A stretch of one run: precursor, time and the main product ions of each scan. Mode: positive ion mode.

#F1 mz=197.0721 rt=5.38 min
98.030 6
112.957 6
112.981 7
113.885 4
124.075 5
125.030 6
125.926 3
148.065 5
150.912 5
154.033 6
168.078 4
168.919 6
169.083 5
170.086 4
176.904 5
197.071 100

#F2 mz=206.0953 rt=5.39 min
85.040 12
102.046 3
105.009 3
105.039 83
106.042 9
122.061 51
165.072 3
165.809 3
166.171 2
194.981 4
206.094 100

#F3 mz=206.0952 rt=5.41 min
79.029 9
85.041 21
102.058 5
103.027 6
105.042 91
122.061 94
123.061 12
145.042 5
161.030 6
178.065 7
206.094 100

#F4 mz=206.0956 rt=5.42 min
80.992 4
84.937 5
85.038 9
105.013 5
105.040 100
106.044 16
116.895 6
121.060 6
122.063 94
123.047 6
123.064 6
152.933 7
159.993 5
170.013 3
182.929 5
206.096 76

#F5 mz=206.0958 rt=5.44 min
79.032 7
84.947 5
85.042 12
105.039 100
106.041 12
107.045 6
122.063 92
129.918 6
187.908 5
206.096 94

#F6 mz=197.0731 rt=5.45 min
98.032 12
103.930 5
116.032 4
118.905 5
124.075 6
128.924 10
139.939 8
149.910 8
151.044 6
155.039 7
164.026 8
169.085 10
170.083 6
172.934 5
173.928 10
181.931 4
197.072 100

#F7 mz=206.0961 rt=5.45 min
79.033 4
103.023 4
104.869 4
105.020 4
105.041 83
106.046 6
122.061 100
123.064 15
135.932 4
165.951 5
172.947 7
176.905 4
189.043 6
191.098 10
206.096 82

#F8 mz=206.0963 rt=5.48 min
103.024 33
104.029 9
105.040 85
106.044 21
121.941 7
122.060 100
123.082 6
123.141 7
140.016 11
155.035 8
159.946 5
188.074 9
206.094 98

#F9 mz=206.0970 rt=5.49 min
79.040 5
84.938 4
102.060 4
105.040 84
106.044 7
116.937 4
122.064 31
123.064 8
137.056 4
139.050 3
141.976 3
146.060 3
151.915 3
153.935 4
170.045 3
174.014 6
188.944 5
194.845 4
201.881 4
206.095 100

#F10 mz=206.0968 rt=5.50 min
79.033 9
85.039 11
102.064 9
103.023 4
105.039 93
106.036 3
122.062 95
123.063 5
132.008 4
173.049 2
185.010 6
187.029 7
201.805 3
206.099 100

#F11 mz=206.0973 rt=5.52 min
78.020 2
84.936 3
85.040 9
102.064 3
103.037 4
105.014 3
105.041 74
115.927 2
120.944 2
122.062 82
123.068 12
124.070 2
133.029 2
140.068 3
150.931 3
187.087 2
206.097 100

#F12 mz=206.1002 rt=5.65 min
79.033 5
85.045 14
102.062 7
103.026 10
105.043 74
106.050 5
122.066 45
123.069 21
143.957 3
144.940 4
148.048 4
198.944 4
198.972 4
206.101 100

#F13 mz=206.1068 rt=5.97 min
79.035 4
84.941 3
85.043 8
86.050 3
105.018 4
105.046 70
106.049 14
119.029 4
122.030 2
122.068 48
123.069 4
151.054 4
163.927 4
166.050 3
188.031 5
189.917 4
191.100 4
206.107 100

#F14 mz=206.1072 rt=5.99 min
79.038 3
102.065 4
103.029 3
105.045 65
106.993 2
122.044 3
122.069 61
123.073 12
135.925 3
135.944 2
143.040 4
147.957 4
172.966 5
186.993 4
191.098 3
206.107 100

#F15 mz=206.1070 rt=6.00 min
105.045 94
121.926 8
122.069 70
123.075 5
135.925 5
135.945 6
146.027 7
148.043 4
163.045 4
163.951 5
178.037 7
206.107 100

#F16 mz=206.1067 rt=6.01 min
79.036 9
85.046 5
105.021 7
105.045 70
106.029 5
106.048 4
121.853 3
122.069 54
123.074 12
146.063 3
154.904 3
161.005 4
167.909 2
181.935 3
189.897 5
191.105 4
206.105 100

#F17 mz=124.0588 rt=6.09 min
84.943 6
95.066 6
96.049 7
97.054 18
102.927 5
116.951 7
124.060 100

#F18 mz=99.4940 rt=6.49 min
87.986 100
96.987 54
97.989 78

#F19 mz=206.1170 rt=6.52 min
86.045 7
87.058 6
93.939 4
105.051 100
106.028 6
106.052 9
117.939 5
122.074 85
123.075 11
161.979 6
165.083 4
181.943 3
206.116 82

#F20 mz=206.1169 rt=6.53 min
83.056 5
85.051 4
105.050 82
106.052 4
106.901 3
118.007 5
118.954 3
120.038 6
122.073 100
135.942 6
149.022 4
163.067 7
163.941 4
176.941 3
181.908 8
184.058 6
188.028 6
206.115 84

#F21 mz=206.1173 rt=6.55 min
79.038 15
80.032 6
105.050 63
122.075 62
122.118 6
123.080 13
133.948 3
135.941 4
137.958 6
143.973 4
206.117 100

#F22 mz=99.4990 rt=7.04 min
82.055 20
87.994 15
96.996 100
97.995 15

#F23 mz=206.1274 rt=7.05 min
85.055 7
102.079 14
103.041 6
105.056 85
116.018 8
122.079 100
126.952 5
133.955 4
145.950 6
148.057 10
181.935 5
187.052 6
192.894 4
202.960 6
206.126 92

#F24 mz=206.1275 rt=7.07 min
79.042 14
85.055 11
103.035 11
105.023 6
105.056 75
106.051 10
120.068 8
122.082 86
123.084 13
130.986 6
142.998 12
163.948 6
173.939 5
180.085 5
181.956 10
206.129 100

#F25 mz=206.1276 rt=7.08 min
85.053 7
94.022 3
104.950 5
105.057 100
113.018 5
120.935 4
122.080 79
123.087 8
133.110 5
135.956 9
147.958 3
148.067 7
171.951 3
206.125 97

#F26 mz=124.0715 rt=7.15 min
100.000 11
107.045 6
108.032 6
124.071 100

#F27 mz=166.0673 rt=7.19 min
91.044 4
103.041 8
107.035 6
120.067 100
120.961 5
121.048 4
124.072 28
131.024 4
142.950 5
147.075 4
148.062 4
149.041 10

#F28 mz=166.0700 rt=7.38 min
105.057 6
107.034 4
108.057 8
109.066 3
111.065 5
120.068 100
121.068 4
123.092 5
124.073 12
124.089 8
125.075 7
131.039 5
137.093 3
148.071 8
150.037 5
166.071 26

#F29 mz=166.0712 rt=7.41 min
96.932 4
107.027 4
120.069 100
121.074 4
123.051 4
124.074 27
125.073 12
131.036 7
141.156 3
148.073 4
149.048 9

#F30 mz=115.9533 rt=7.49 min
74.931 83
92.939 31
94.935 5
102.935 62
115.954 100

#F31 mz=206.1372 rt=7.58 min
84.048 7
102.082 10
103.045 14
105.061 100
105.090 10
106.057 8
122.087 40
165.098 5
206.137 75

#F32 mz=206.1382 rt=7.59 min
85.057 11
103.045 8
104.943 4
105.043 12
105.061 77
106.065 6
122.087 100
123.088 5
153.962 8
187.066 5
206.137 84

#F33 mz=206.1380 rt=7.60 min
84.047 7
85.056 16
102.999 7
105.061 85
106.048 7
106.063 6
122.088 51
151.063 6
157.964 5
160.038 8
163.099 6
181.961 6
206.137 100

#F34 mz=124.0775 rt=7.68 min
82.059 2
83.055 7
97.065 2
106.042 2
124.077 100

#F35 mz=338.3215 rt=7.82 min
81.063 19
82.070 5
85.094 5
86.098 5
95.080 10
97.062 9
97.094 22
100.069 7
111.110 13
114.084 14
123.108 6
125.125 10
128.102 9
135.108 18
139.135 5
142.116 5
149.124 7
153.116 8
163.137 6
170.144 6
198.167 5
251.228 6
254.234 6
255.230 5
303.287 15
321.292 19
322.298 14
338.324 100

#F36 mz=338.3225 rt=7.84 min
82.069 4
83.081 5
85.097 6
95.072 5
97.057 4
97.095 10
100.070 8
109.092 7
121.091 6
123.108 6
125.129 5
128.095 11
135.108 6
142.114 6
149.124 6
153.121 5
163.139 8
170.144 11
184.155 5
198.175 8
212.189 8
226.205 5
240.209 5
247.234 4
303.290 18
304.296 4
321.294 28
338.323 100

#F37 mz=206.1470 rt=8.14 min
80.054 7
85.063 13
103.052 13
105.030 7
105.066 65
122.093 49
123.096 7
146.066 9
149.112 6
165.062 5
165.100 6
181.976 16
206.149 100

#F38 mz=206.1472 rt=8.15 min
77.042 5
102.059 6
105.067 69
122.093 75
125.067 6
131.076 5
135.965 5
137.976 3
153.981 5
160.081 6
166.097 6
181.128 8
181.975 5
188.062 6
206.147 100

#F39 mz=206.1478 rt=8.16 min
79.051 5
83.060 7
85.056 7
102.085 7
104.971 7
105.065 83
122.093 65
123.076 7
128.103 5
131.059 6
163.118 6
163.901 4
163.964 6
165.108 11
188.070 6
206.148 100

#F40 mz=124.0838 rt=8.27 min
79.051 2
83.058 4
120.963 1
124.084 100

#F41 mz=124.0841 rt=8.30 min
83.059 4
107.060 2
109.065 3
116.969 2
124.084 100

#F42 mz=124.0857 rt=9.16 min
83.060 4
124.086 100

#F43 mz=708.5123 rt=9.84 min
147.117 1
233.034 1
251.045 5
307.103 1
327.077 13
328.082 2
383.140 8
384.141 2
439.203 19
440.206 6
441.205 1
495.265 34
496.271 11
497.273 1
551.326 10
552.333 3
607.390 26
608.393 10
609.397 2
663.455 100
664.457 39
665.461 9
666.459 2
708.515 7

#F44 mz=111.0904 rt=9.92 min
94.049 13
97.009 27
98.007 10
105.967 5
111.091 100

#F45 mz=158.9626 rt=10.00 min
90.976 100

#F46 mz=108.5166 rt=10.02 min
74.936 5
87.003 34
88.005 14
95.009 6
96.009 38
97.008 100
97.123 5
97.945 3
98.004 6
98.013 7
98.130 3
105.015 5
106.013 50
107.011 8

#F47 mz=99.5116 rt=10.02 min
74.939 2
78.998 2
79.011 3
87.001 3
88.004 33
89.010 3
91.032 2
96.009 3
97.008 100
98.007 10

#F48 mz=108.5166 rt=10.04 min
76.999 3
77.999 9
79.998 4
86.008 21
86.887 2
87.003 97
87.090 3
88.002 3
90.947 4
91.867 3
93.005 3
95.011 10
95.030 4
96.008 100
96.109 4
97.009 21
97.887 2
98.011 6
99.948 3
100.022 2
104.026 3
105.014 21
106.014 17
106.964 3
107.012 3

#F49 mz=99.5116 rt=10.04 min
78.059 3
78.996 5
87.003 26
88.004 55
90.953 3
92.972 3
93.001 2
96.008 21
96.866 2
96.936 3
96.985 3
97.009 100
98.007 8

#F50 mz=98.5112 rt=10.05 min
77.998 4
86.008 6
87.003 95
88.003 6
89.001 3
89.977 2
90.945 2
95.011 11
96.009 100
97.008 28

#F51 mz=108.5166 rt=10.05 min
77.999 5
82.993 3
84.009 3
86.004 2
86.963 2
87.003 98
88.005 7
90.946 3
94.011 4
95.009 12
96.008 100
96.133 1
97.009 15
97.946 4
98.014 5
98.110 3
99.013 4
99.947 5
102.953 3
105.013 5
106.014 11
106.962 2

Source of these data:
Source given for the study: Escherichia coli
Acquired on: maXis 4G
Study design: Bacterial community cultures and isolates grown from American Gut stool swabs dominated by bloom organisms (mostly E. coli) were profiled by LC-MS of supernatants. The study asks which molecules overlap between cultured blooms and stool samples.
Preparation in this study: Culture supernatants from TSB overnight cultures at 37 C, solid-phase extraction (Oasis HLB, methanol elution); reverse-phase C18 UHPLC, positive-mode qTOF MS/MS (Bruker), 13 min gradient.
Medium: tryptic soy broth
Material: culture supernatant
Extract: solid-phase extraction, methanol eluate
Dataset: AMG Bloom Attack
